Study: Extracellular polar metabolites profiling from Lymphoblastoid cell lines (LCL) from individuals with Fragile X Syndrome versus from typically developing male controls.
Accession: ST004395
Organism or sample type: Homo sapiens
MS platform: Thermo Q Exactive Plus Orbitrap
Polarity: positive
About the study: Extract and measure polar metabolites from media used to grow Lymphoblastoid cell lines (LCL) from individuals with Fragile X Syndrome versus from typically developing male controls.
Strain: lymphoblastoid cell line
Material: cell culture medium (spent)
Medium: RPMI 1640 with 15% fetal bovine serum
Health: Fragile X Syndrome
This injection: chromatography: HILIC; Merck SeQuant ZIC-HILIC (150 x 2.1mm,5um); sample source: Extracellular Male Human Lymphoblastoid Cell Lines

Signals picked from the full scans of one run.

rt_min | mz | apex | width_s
11.51 | 344.184 | 8.7e4 | 17
11.51 | 463.209 | 5.5e4 | 17
11.51 | 169.017 | 4.2e4 | 26
11.51 | 419.245 | 4.2e4 | 12
11.51 | 495.181 | 3.6e4 | 17
11.51 | 94.045 | 3.2e4 | 42
11.51 | 196.126 | 2.9e4 | 23
11.51 | 394.996 | 2.9e4 | 29
11.51 | 140.070 | 2.5e4 | 15
11.51 | 167.034 | 2.4e4 | 16
11.54 | 287.156 | 1.8e5 | 19
11.54 | 275.037 | 1.6e5 | 26
11.54 | 343.088 | 1.4e5 | 19
11.54 | 186.053 | 1.3e5 | 20
11.54 | 230.043 | 1.3e5 | 22
11.54 | 385.133 | 1.0e5 | 19
11.54 | 323.101 | 9.8e4 | 17
11.54 | 221.149 | 7.9e4 | 16
11.54 | 344.086 | 4.7e4 | 16
11.54 | 145.027 | 4.3e4 | 20
11.54 | 373.014 | 4.1e4 | 28
11.54 | 158.081 | 2.8e4 | 31
11.54 | 385.144 | 2.6e4 | 12
11.54 | 186.124 | 2.1e4 | 12
11.56 | 309.138 | 1.7e5 | 17
11.56 | 178.090 | 1.7e5 | 17
11.56 | 98.060 | 1.3e5 | 26
11.56 | 407.115 | 1.1e5 | 22
11.56 | 117.068 | 1.0e5 | 17
11.56 | 157.097 | 8.8e4 | 22
11.56 | 322.104 | 6.5e4 | 19
11.56 | 188.049 | 6.5e4 | 16
11.56 | 345.083 | 6.0e4 | 19
11.56 | 441.227 | 5.5e4 | 16
11.56 | 287.168 | 4.8e4 | 16
11.56 | 388.120 | 4.5e4 | 32
11.56 | 760.218 | 2.4e4 | 25
11.56 | 309.150 | 2.3e4 | 12
11.56 | 373.321 | 2.3e4 | 38
11.59 | 116.066 | 2.3e5 | 16
11.59 | 196.093 | 1.8e5 | 26
11.59 | 366.139 | 1.5e5 | 53
11.59 | 116.084 | 1.2e5 | 6
11.59 | 658.237 | 1.0e5 | 45
11.59 | 171.053 | 7.9e4 | 20
11.59 | 231.041 | 4.3e4 | 25
11.59 | 237.119 | 4.1e4 | 23
11.59 | 354.205 | 3.8e4 | 20
11.59 | 193.035 | 3.8e4 | 17
11.59 | 79.022 | 3.4e4 | 58
11.59 | 71.063 | 2.3e4 | 15
11.59 | 429.109 | 2.3e4 | 12
11.61 | 331.132 | 1.8e5 | 19
11.61 | 133.104 | 1.4e5 | 13
11.61 | 118.077 | 4.1e4 | 19
11.61 | 197.044 | 3.5e4 | 26
11.61 | 215.158 | 2.8e4 | 16
11.61 | 159.076 | 2.8e4 | 16
11.61 | 196.060 | 2.7e4 | 29
11.61 | 474.312 | 2.6e4 | 13
11.64 | 505.091 | 3.7e4 | 17
11.64 | 349.130 | 3.1e4 | 22
11.64 | 123.092 | 2.0e4 | 15
11.66 | 198.091 | 2.7e4 | 22
11.68 | 116.084 | 8.2e4 | 16
11.68 | 253.043 | 6.6e4 | 35
11.68 | 229.009 | 4.0e4 | 36
11.71 | 195.059 | 1.2e5 | 22
11.71 | 217.053 | 8.4e4 | 20
11.71 | 286.993 | 4.4e4 | 34
11.71 | 108.058 | 2.1e4 | 10
11.73 | 275.025 | 6.0e4 | 18
11.73 | 235.051 | 5.2e4 | 26
11.73 | 175.131 | 2.6e4 | 18
11.73 | 134.071 | 2.3e4 | 19
11.73 | 454.155 | 2.2e4 | 12
11.73 | 432.981 | 2.0e4 | 19
11.76 | 759.220 | 4.3e4 | 80
11.76 | 297.007 | 3.8e4 | 20
11.76 | 261.120 | 3.1e4 | 22
11.78 | 190.138 | 2.9e4 | 10
11.81 | 94.045 | 3.0e4 | 20
11.81 | 151.035 | 2.5e4 | 16
11.81 | 86.084 | 2.1e4 | 15
11.83 | 125.071 | 3.2e5 | 25
11.83 | 357.249 | 4.1e4 | 22
11.83 | 178.086 | 3.2e4 | 29
11.83 | 188.129 | 2.3e4 | 9
11.83 | 132.981 | 2.3e4 | 35
11.83 | 197.153 | 2.3e4 | 15
11.83 | 285.200 | 2.1e4 | 9
11.85 | 189.134 | 3.6e5 | 22
11.85 | 114.105 | 3.2e4 | 57
11.85 | 150.027 | 3.0e4 | 20
11.85 | 148.087 | 2.6e4 | 22
11.88 | 210.196 | 2.9e4 | 18
11.88 | 111.020 | 2.7e4 | 15
11.88 | 319.001 | 2.0e4 | 12
11.90 | 144.102 | 1.4e5 | 23
11.90 | 708.510 | 6.2e4 | 51
11.90 | 167.107 | 2.6e4 | 51
11.93 | 203.006 | 1.6e5 | 57
11.93 | 236.957 | 7.4e4 | 47
11.93 | 183.110 | 4.2e4 | 19
11.93 | 164.107 | 2.8e4 | 28
11.93 | 126.077 | 2.8e4 | 25
11.93 | 136.062 | 2.7e4 | 53
11.93 | 115.954 | 2.3e4 | 22
11.95 | 201.972 | 8.6e4 | 45
11.95 | 188.139 | 4.6e4 | 15
11.95 | 205.118 | 4.4e4 | 16
11.95 | 131.090 | 3.2e4 | 18
11.95 | 216.878 | 3.1e4 | 28
11.95 | 122.060 | 3.1e4 | 29
11.98 | 74.095 | 7.4e4 | 16
11.98 | 188.107 | 2.5e4 | 32
11.98 | 141.113 | 2.4e4 | 9
11.98 | 404.174 | 2.2e4 | 15
12.00 | 144.927 | 9.3e4 | 42
12.00 | 136.112 | 2.3e4 | 37
12.02 | 205.092 | 3.8e4 | 12
12.02 | 205.004 | 3.1e4 | 9
12.02 | 168.123 | 2.8e4 | 15
12.02 | 214.099 | 2.7e4 | 9
12.02 | 113.112 | 2.7e4 | 12
12.02 | 196.126 | 2.5e4 | 34
12.02 | 188.129 | 2.5e4 | 10
12.05 | 203.150 | 4.0e5 | 6
12.05 | 117.074 | 3.2e5 | 13
12.05 | 164.930 | 2.7e5 | 48
12.05 | 175.119 | 2.6e5 | 6
12.05 | 265.111 | 2.5e5 | 6
12.05 | 530.347 | 2.1e5 | 74
12.05 | 170.092 | 2.0e5 | 6
12.05 | 341.316 | 1.8e5 | 6
12.05 | 314.324 | 1.8e5 | 6
12.05 | 167.154 | 1.7e5 | 6
12.05 | 314.084 | 1.6e5 | 45
12.05 | 241.031 | 1.3e5 | 6
12.05 | 143.118 | 1.1e5 | 9
12.05 | 102.055 | 1.1e5 | 7
12.05 | 90.055 | 1.0e5 | 10
12.05 | 168.069 | 1.0e5 | 47
12.05 | 133.061 | 9.4e4 | 10
12.05 | 156.149 | 8.9e4 | 6
12.05 | 176.092 | 8.3e4 | 6
12.05 | 485.289 | 7.1e4 | 10
12.05 | 146.118 | 6.2e4 | 9
12.05 | 502.315 | 5.2e4 | 53
12.05 | 403.425 | 4.4e4 | 35
12.05 | 157.080 | 4.3e4 | 25
12.05 | 201.160 | 4.2e4 | 29
12.05 | 117.139 | 4.0e4 | 13
12.05 | 186.196 | 3.8e4 | 25
12.05 | 388.121 | 3.8e4 | 47
12.05 | 166.123 | 3.6e4 | 15
12.05 | 140.070 | 3.5e4 | 76
12.05 | 202.107 | 3.2e4 | 38
12.05 | 186.185 | 2.8e4 | 10
12.05 | 373.321 | 2.4e4 | 15
12.05 | 155.920 | 2.3e4 | 26
12.05 | 150.113 | 2.3e4 | 13
12.07 | 122.006 | 9.3e4 | 50
12.07 | 155.047 | 3.2e4 | 29
12.07 | 242.907 | 3.1e4 | 34
12.07 | 91.095 | 2.9e4 | 44
12.07 | 168.138 | 2.9e4 | 48
12.07 | 306.217 | 2.8e4 | 31
12.07 | 258.938 | 2.7e4 | 23
12.07 | 214.981 | 2.6e4 | 12
12.07 | 206.067 | 2.4e4 | 29
12.10 | 177.102 | 9.8e4 | 50
12.10 | 183.974 | 3.4e4 | 61
12.10 | 184.889 | 2.8e4 | 28
12.10 | 102.067 | 2.6e4 | 10
12.10 | 244.902 | 2.5e4 | 32
12.12 | 186.912 | 8.1e4 | 35
12.12 | 220.925 | 7.5e4 | 50
12.12 | 237.954 | 4.9e4 | 47
12.12 | 120.972 | 4.9e4 | 66
12.12 | 158.081 | 2.9e4 | 10
12.12 | 234.918 | 2.8e4 | 34
12.15 | 88.079 | 3.9e4 | 38
12.15 | 124.938 | 3.4e4 | 9
12.15 | 200.013 | 3.0e4 | 19
12.15 | 226.936 | 3.0e4 | 20
12.17 | 180.138 | 3.2e4 | 57
12.17 | 303.920 | 3.0e4 | 40
12.17 | 168.946 | 2.8e4 | 16
12.17 | 296.074 | 2.7e4 | 16
12.17 | 230.102 | 2.6e4 | 22
12.17 | 232.169 | 2.4e4 | 44
12.17 | 912.930 | 2.2e4 | 9
12.17 | 131.156 | 2.0e4 | 7
12.20 | 238.952 | 3.5e4 | 37
12.20 | 284.888 | 3.3e4 | 23
12.20 | 252.144 | 3.2e4 | 63
12.20 | 181.014 | 2.4e4 | 10
12.22 | 186.944 | 6.9e4 | 40
12.22 | 168.102 | 2.7e4 | 25
